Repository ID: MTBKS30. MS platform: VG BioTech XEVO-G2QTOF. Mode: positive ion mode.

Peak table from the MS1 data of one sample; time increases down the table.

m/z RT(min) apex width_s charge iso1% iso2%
595.270 6.62 1.6e2 5 - - -
556.250 6.64 4.0e2 4 - - -
565.138 6.64 2.5e2 5 1 41 -
157.996 6.64 1.8e2 6 - - -
295.229 6.64 1.8e2 4 - - -
449.105 6.64 1.4e2 4 - - -
551.164 6.64 1.4e2 5 - - -
545.231 6.64 1.2e2 5 - - -
530.190 6.65 1.8e2 6 - - -
153.129 6.65 1.5e2 5 - - -
293.214 6.65 1.3e2 5 - - -
332.085 6.66 2.9e2 5 - - -
836.425 6.66 2.5e2 5 - - -
536.239 6.67 3.2e2 3 - - -
550.162 6.67 2.5e2 5 - - -
171.137 6.67 1.3e2 3 - - -
185.154 6.67 1.3e2 3 - - -
553.249 6.67 1.4e2 4 - - -
91.504 6.67 1.2e2 5 - - -
90.505 6.69 2.0e2 3 - - -
295.226 6.69 2.0e2 2 - - -
163.037 6.70 2.9e2 1 - - -
121.100 6.70 1.1e2 7 - - -
128.951 6.70 1.5e2 7 - - -
525.209 6.70 1.3e2 3 - - -
192.138 6.71 1.7e2 4 - - -
190.955 6.71 1.4e2 3 - - -
156.992 6.71 1.5e2 1 - - -
253.180 6.71 1.5e2 2 - - -
171.145 6.71 1.2e2 5 - - -
149.931 6.71 1.9e2 2 - - -
565.144 6.71 1.4e2 2 - - -
140.996 6.71 1.3e2 3 - - -
186.980 6.72 1.5e2 2 - - -
185.152 6.72 1.2e2 3 - - -
169.979 6.72 3.1e2 3 - - -
224.162 6.72 3.0e2 2 - - -
495.193 6.72 2.3e2 4 1 45 -
493.202 6.72 1.9e2 2 - - -
171.150 6.72 1.4e2 4 - - -
91.504 6.73 1.7e2 1 - - -
139.987 6.73 2.0e2 8 - - -
195.133 6.73 1.2e2 1 - - -
130.965 6.73 1.7e2 1 - - -
149.928 6.73 1.5e2 3 - - -
579.181 6.74 2.6e2 4 - - -
169.975 6.74 2.5e2 2 - - -
528.184 6.74 1.2e2 3 - - -
223.983 6.74 1.2e2 3 - - -
449.108 6.74 1.5e2 1 - - -
355.105 6.74 1.4e2 1 - - -
113.016 6.74 1.3e2 6 - - -
199.031 6.74 1.2e2 2 - - -
558.252 6.75 3.0e2 4 - - -
541.227 6.75 2.1e2 4 - - -
130.013 6.75 1.2e2 3 - - -
558.240 6.75 2.3e2 5 - - -
541.217 6.75 1.9e2 3 - - -
190.958 6.75 1.4e2 3 - - -
130.049 6.75 1.3e2 4 - - -
111.521 6.78 2.0e2 8 - - -
128.948 6.78 2.7e2 3 - - -
481.225 6.78 2.5e2 2 - - -
188.957 6.78 1.6e2 4 - - -
165.985 6.78 1.2e2 4 - - -
523.207 6.78 2.0e2 4 - - -
112.519 6.78 1.5e2 3 - - -
523.223 6.78 1.5e2 4 - - -
482.226 6.78 1.4e2 1 - - -
141.979 6.78 1.3e2 2 - - -
223.987 6.78 1.2e2 4 - - -
224.170 6.79 1.8e2 3 - - -
182.986 6.79 1.3e2 1 - - -
113.018 6.79 1.7e2 4 - - -
184.984 6.80 2.7e2 10 - - -
183.135 6.80 1.3e2 2 - - -
493.178 6.80 1.1e2 2 - - -
537.183 6.80 1.5e2 1 - - -
224.165 6.81 3.2e2 7 - - -
163.037 6.81 2.7e2 5 - - -
293.214 6.81 2.1e2 1 - - -
182.960 6.81 1.7e2 2 - - -
154.989 6.81 1.4e2 8 - - -
558.256 6.81 1.3e2 1 - - -
90.506 6.82 2.4e2 2 - - -
149.932 6.82 2.1e2 2 - - -
190.959 6.82 1.6e2 5 - - -
223.992 6.82 1.4e2 3 - - -
171.146 6.82 1.2e2 3 - - -
293.205 6.82 1.6e2 2 - - -
195.997 6.82 1.2e2 3 - - -
609.174 6.82 1.2e2 2 - - -
130.007 6.82 3.5e2 8 - - -
130.967 6.82 1.3e2 1 - - -
295.225 6.83 2.8e2 5 - - -
421.227 6.83 2.1e2 3 - - -
153.124 6.83 1.7e2 4 - - -
163.040 6.83 1.7e2 2 - - -
449.104 6.83 1.5e2 4 - - -
586.244 6.83 1.3e2 2 - - -
211.167 6.83 1.3e2 2 - - -
567.215 6.84 1.6e2 1 - - -
186.954 6.84 1.5e2 2 - - -
155.107 6.84 2.1e2 3 - - -
607.152 6.85 2.9e2 3 - - -
184.988 6.85 2.2e2 3 - - -
501.193 6.85 2.0e2 1 - - -
403.232 6.85 1.9e2 2 - - -
182.963 6.85 1.2e2 2 - - -
607.172 6.85 1.6e2 4 - - -
186.958 6.85 1.4e2 2 - - -
295.229 6.86 4.0e2 3 - - -
614.261 6.86 1.8e2 2 - - -
394.248 6.86 1.6e2 3 - - -
609.158 6.86 1.4e2 1 - - -
139.984 6.86 1.7e2 2 - - -
527.203 6.86 1.3e2 1 - - -
147.930 6.86 1.2e2 1 - - -
169.976 6.87 4.4e2 1 - - -
509.189 6.87 3.8e2 2 - - -
567.214 6.87 1.4e2 1 - - -
155.103 6.87 1.2e2 3 - - -
662.155 6.87 1.2e2 1 - - -
393.251 6.87 1.7e2 4 - - -
183.140 6.87 1.4e2 5 - - -
141.982 6.87 1.2e2 2 - - -
566.217 6.88 2.6e2 2 - - -
186.957 6.88 1.8e2 2 - - -
199.170 6.88 1.3e2 2 - - -
130.966 6.89 2.4e2 1 - - -
566.201 6.89 2.0e2 2 - - -
211.168 6.89 1.6e2 3 - - -
587.239 6.89 1.3e2 4 - - -
228.193 6.89 3.6e2 1 - - -
139.989 6.89 2.2e2 1 - - -
631.286 6.89 4.2e2 2 - - -
153.128 6.89 1.9e2 6 - - -
689.345 6.89 1.3e2 1 - - -
199.032 6.89 1.2e2 2 - - -
672.331 6.90 1.8e2 2 - - -
128.109 6.90 1.4e2 2 - - -
672.356 6.91 1.8e2 3 - - -
668.226 6.91 1.7e2 3 - - -
113.018 6.91 1.6e2 2 - - -
405.275 6.91 1.6e2 2 - - -
190.957 6.91 1.2e2 3 - - -
228.198 6.91 4.1e2 4 - - -
584.269 6.91 2.0e2 2 - - -
156.989 6.91 1.6e2 8 - - -
293.212 6.91 1.4e2 3 - - -
147.931 6.92 1.4e2 2 - - -
525.235 6.92 1.1e2 2 - - -
689.356 6.92 2.4e2 3 1 58 -
295.226 6.92 2.0e2 1 - - -
102.011 6.92 2.0e2 3 - - -
533.222 6.92 1.7e2 4 - - -
449.117 6.92 1.2e2 4 - - -
143.041 6.92 2.1e2 1 - - -
113.015 6.92 1.5e2 3 - - -
171.147 6.92 1.2e2 2 - - -
441.304 6.93 2.8e2 2 - - -
90.504 6.93 2.1e2 3 - - -
171.152 6.93 1.5e2 1 - - -
178.993 6.93 1.3e2 4 - - -
142.122 6.93 2.7e2 3 - - -
156.996 6.93 1.2e2 3 - - -
128.950 6.93 1.6e2 6 - - -
154.988 6.93 1.3e2 4 - - -
149.930 6.93 1.2e2 5 - - -
253.217 6.93 1.1e2 4 - - -
139.986 6.96 2.3e2 6 - - -
184.986 6.97 3.7e2 4 - - -
147.117 6.97 1.2e2 4 - - -
111.523 6.97 2.0e2 3 - - -
449.110 6.97 1.9e2 3 - - -
158.154 6.97 3.4e2 4 - - -
223.990 6.97 1.9e2 5 - - -
675.266 6.97 1.4e2 5 - - -
355.104 6.98 1.9e2 4 - - -
449.095 6.98 1.5e2 5 - - -
675.286 6.98 1.2e2 4 - - -
163.037 6.98 2.4e2 6 - - -
130.048 6.98 1.4e2 3 - - -
167.144 6.99 1.4e2 3 - - -
169.978 6.99 2.3e2 2 - - -
185.151 6.99 1.3e2 2 - - -
111.521 6.99 2.6e2 6 - - -
102.013 7.00 2.0e2 5 - - -
293.211 7.00 1.7e2 2 - - -
141.986 7.00 2.0e2 1 - - -
188.959 7.00 1.9e2 8 - - -
130.967 7.00 1.5e2 4 - - -
142.121 7.01 2.4e2 3 - - -
143.039 7.01 1.9e2 2 - - -
141.979 7.01 1.4e2 2 - - -
171.994 7.01 1.3e2 6 - - -
239.162 7.01 1.1e2 2 - - -
149.932 7.01 2.0e2 1 - - -
186.981 7.01 1.8e2 5 - - -
148.061 7.01 1.2e2 2 - - -
94.046 7.02 1.4e2 1 - - -
165.979 7.02 1.2e2 4 - - -
130.008 7.02 3.0e2 4 - - -
153.126 7.02 1.5e2 1 - - -
279.098 7.03 1.8e2 2 - - -
143.040 7.03 2.0e2 3 - - -
171.151 7.03 1.3e2 4 - - -
182.989 7.03 1.3e2 1 - - -
324.214 7.04 3.4e2 2 - - -
151.034 7.04 1.2e2 2 - - -
199.172 7.04 1.8e2 2 - - -
182.983 7.05 1.5e2 1 - - -
90.506 7.06 3.1e2 2 - - -
449.106 7.06 1.7e2 1 - - -
113.016 7.06 1.2e2 3 - - -
154.989 7.06 1.6e2 1 - - -
147.116 7.06 1.4e2 4 - - -
324.227 7.07 2.0e2 3 - - -
171.148 7.07 1.4e2 6 - - -
171.995 7.07 1.2e2 1 - - -
199.989 7.07 1.1e2 3 - - -
186.978 7.07 1.8e2 1 - - -
128.106 7.07 1.3e2 4 - - -
293.209 7.08 1.7e2 2 - - -
130.010 7.08 1.6e2 2 - - -
111.519 7.08 1.5e2 2 - - -
190.957 7.08 1.8e2 1 - - -
112.519 7.08 1.8e2 4 - - -
186.983 7.08 1.3e2 2 - - -
224.163 7.09 3.7e2 7 1 27 -
186.956 7.09 1.6e2 5 - - -
195.996 7.09 1.3e2 6 - - -
90.502 7.09 1.2e2 1 - - -
449.113 7.09 1.9e2 1 - - -
156.992 7.09 1.3e2 1 - - -
199.028 7.09 1.2e2 3 - - -
251.196 7.09 1.2e2 2 - - -
143.041 7.09 1.1e2 1 - - -
195.989 7.09 1.1e2 2 - - -
167.143 7.09 2.1e2 4 - - -
130.964 7.09 2.0e2 2 - - -
148.057 7.10 1.3e2 1 - - -
549.215 7.10 1.2e2 3 - - -
214.089 7.10 1.2e2 4 - - -
111.522 7.10 2.7e2 6 - - -
169.978 7.10 2.2e2 3 - - -
253.216 7.10 1.6e2 2 - - -
102.033 7.10 1.2e2 5 - - -
142.119 7.11 1.5e2 3 - - -
130.011 7.11 1.5e2 2 - - -
182.988 7.11 1.5e2 3 - - -
147.929 7.11 2.0e2 3 - - -
293.216 7.11 1.4e2 3 - - -
149.931 7.11 1.2e2 6 - - -
110.020 7.11 3.0e2 5 - - -
182.963 7.11 1.1e2 4 - - -
143.038 7.14 2.0e2 6 - - -
211.167 7.14 1.5e2 3 - - -
185.150 7.14 2.4e2 4 - - -
253.214 7.14 2.2e2 3 - - -
199.170 7.14 1.8e2 4 - - -
237.188 7.14 1.2e2 4 - - -
149.131 7.15 1.6e2 1 - - -
225.171 7.15 1.2e2 4 - - -
165.983 7.16 1.5e2 1 - - -
185.154 7.16 1.4e2 4 - - -
158.967 7.16 1.3e2 2 - - -
529.187 7.17 2.5e2 3 - - -
195.992 7.17 1.6e2 4 - - -
255.157 7.17 1.5e2 2 - - -
91.506 7.17 1.2e2 2 - - -
163.039 7.17 3.2e2 8 - - -
90.506 7.17 3.0e2 5 - - -
130.007 7.17 2.8e2 5 - - -
142.121 7.17 2.5e2 2 - - -
589.204 7.18 3.1e2 3 - - -
167.143 7.18 1.7e2 3 - - -
156.993 7.18 1.6e2 2 - - -
141.983 7.18 1.6e2 2 - - -
529.200 7.18 2.5e2 4 - - -
449.113 7.18 2.2e2 1 - - -
589.214 7.18 1.5e2 3 - - -
199.170 7.18 1.2e2 2 - - -
139.987 7.19 2.8e2 9 - - -
188.956 7.19 1.6e2 12 - - -
186.955 7.19 1.6e2 2 - - -
251.199 7.19 1.4e2 2 - - -
267.197 7.19 1.3e2 2 - - -
186.983 7.19 1.2e2 2 - - -
156.989 7.20 2.0e2 4 - - -
169.975 7.20 1.8e2 3 - - -
163.148 7.20 1.1e2 2 - - -
295.224 7.21 1.6e2 2 - - -
130.965 7.21 2.0e2 1 - - -
153.128 7.21 1.7e2 9 - - -
199.166 7.21 1.6e2 2 - - -
154.990 7.21 1.2e2 4 - - -
128.949 7.22 1.6e2 4 - - -
148.064 7.22 1.4e2 1 - - -
102.014 7.22 1.5e2 1 - - -
171.151 7.23 1.7e2 1 - - -
186.979 7.23 1.3e2 3 - - -
90.504 7.23 2.3e2 2 - - -
211.168 7.23 1.7e2 3 - - -
609.170 7.24 1.2e2 1 - - -
199.173 7.24 1.4e2 1 - - -
223.985 7.24 1.4e2 1 - - -
225.174 7.25 1.6e2 1 - - -
156.992 7.25 1.2e2 3 - - -
111.521 7.25 2.2e2 1 - - -
343.300 7.26 3.1e2 3 - - -
112.520 7.26 1.6e2 3 - - -
169.977 7.26 2.2e2 7 - - -
199.166 7.26 1.7e2 2 - - -
91.505 7.27 1.4e2 5 - - -
112.515 7.27 1.3e2 1 - - -
223.989 7.27 1.7e2 3 - - -
130.052 7.27 1.2e2 2 - - -
113.018 7.28 1.5e2 4 - - -
147.927 7.28 1.2e2 1 - - -
139.991 7.29 2.3e2 4 - - -
111.524 7.29 1.8e2 2 - - -
186.956 7.29 1.5e2 5 - - -
190.956 7.32 1.6e2 2 - - -
269.210 7.32 1.5e2 3 - - -
499.235 7.32 2.8e2 3 - - -
112.519 7.32 1.5e2 1 - - -
197.149 7.32 1.3e2 1 - - -
211.171 7.32 1.2e2 5 - - -
139.990 7.33 2.4e2 1 - - -
142.125 7.33 2.0e2 1 - - -
156.990 7.33 1.9e2 2 - - -
251.206 7.33 1.7e2 1 - - -
230.246 7.34 1.3e2 3 - - -
110.020 7.34 2.7e2 5 - - -
171.138 7.34 1.2e2 3 - - -
165.982 7.34 1.4e2 2 - - -
230.249 7.35 1.9e2 2 - - -
143.036 7.35 1.5e2 2 - - -
171.150 7.35 1.3e2 4 - - -
186.983 7.35 1.3e2 3 - - -
355.103 7.35 1.2e2 1 - - -
130.965 7.36 1.7e2 3 - - -
102.012 7.36 1.7e2 2 - - -
128.950 7.36 1.5e2 1 - - -
130.009 7.36 4.2e2 2 - - -
112.519 7.36 1.9e2 4 - - -
90.506 7.36 2.4e2 10 - - -
691.366 7.36 1.2e2 1 - - -
253.212 7.37 1.6e2 5 - - -
225.180 7.37 1.5e2 2 - - -
143.039 7.37 1.4e2 6 - - -
269.212 7.37 1.2e2 2 - - -
186.958 7.37 2.0e2 3 - - -
111.521 7.38 2.5e2 1 - - -
199.163 7.38 1.7e2 2 - - -
186.979 7.38 1.3e2 2 - - -
634.304 7.38 1.2e2 2 - - -
113.017 7.39 2.3e2 3 - - -
171.146 7.39 2.0e2 1 - - -
188.959 7.39 1.4e2 3 - - -
224.159 7.39 3.2e2 2 - - -
199.174 7.39 1.3e2 6 - - -
163.044 7.40 2.0e2 2 - - -
223.986 7.41 2.0e2 3 - - -
253.216 7.41 1.5e2 1 - - -
163.039 7.41 2.6e2 2 - - -
169.976 7.42 2.2e2 2 - - -
188.954 7.42 1.3e2 5 - - -
143.036 7.42 1.2e2 2 - - -
102.014 7.42 1.2e2 3 - - -
113.016 7.43 1.7e2 1 - - -
355.107 7.43 1.2e2 3 - - -
142.118 7.43 1.4e2 1 - - -
253.220 7.43 1.2e2 4 - - -
149.929 7.44 1.7e2 4 - - -
223.098 7.44 1.5e2 1 - - -
295.229 7.44 1.4e2 3 - - -
171.990 7.44 1.4e2 4 - - -
141.985 7.44 1.4e2 2 - - -
178.990 7.44 1.3e2 6 - - -
223.989 7.45 2.0e2 4 - - -
245.080 7.45 1.7e2 3 - - -
147.935 7.45 1.3e2 5 - - -
261.049 7.46 1.8e2 3 - - -
223.094 7.46 1.5e2 3 - - -
185.150 7.46 1.2e2 5 - - -
449.113 7.48 2.0e2 7 - - -
91.504 7.48 1.4e2 3 - - -
163.038 7.49 2.6e2 5 - - -
153.126 7.49 2.1e2 5 - - -
186.983 7.50 2.5e2 3 - - -
449.232 7.50 1.5e2 4 - - -
149.931 7.50 1.2e2 3 - - -
158.958 7.51 3.9e2 5 - - -
449.103 7.51 2.2e2 5 - - -
223.988 7.51 1.5e2 2 - - -
130.050 7.52 1.6e2 1 - - -
269.212 7.52 1.4e2 4 - - -
337.277 7.52 1.2e2 1 - - -
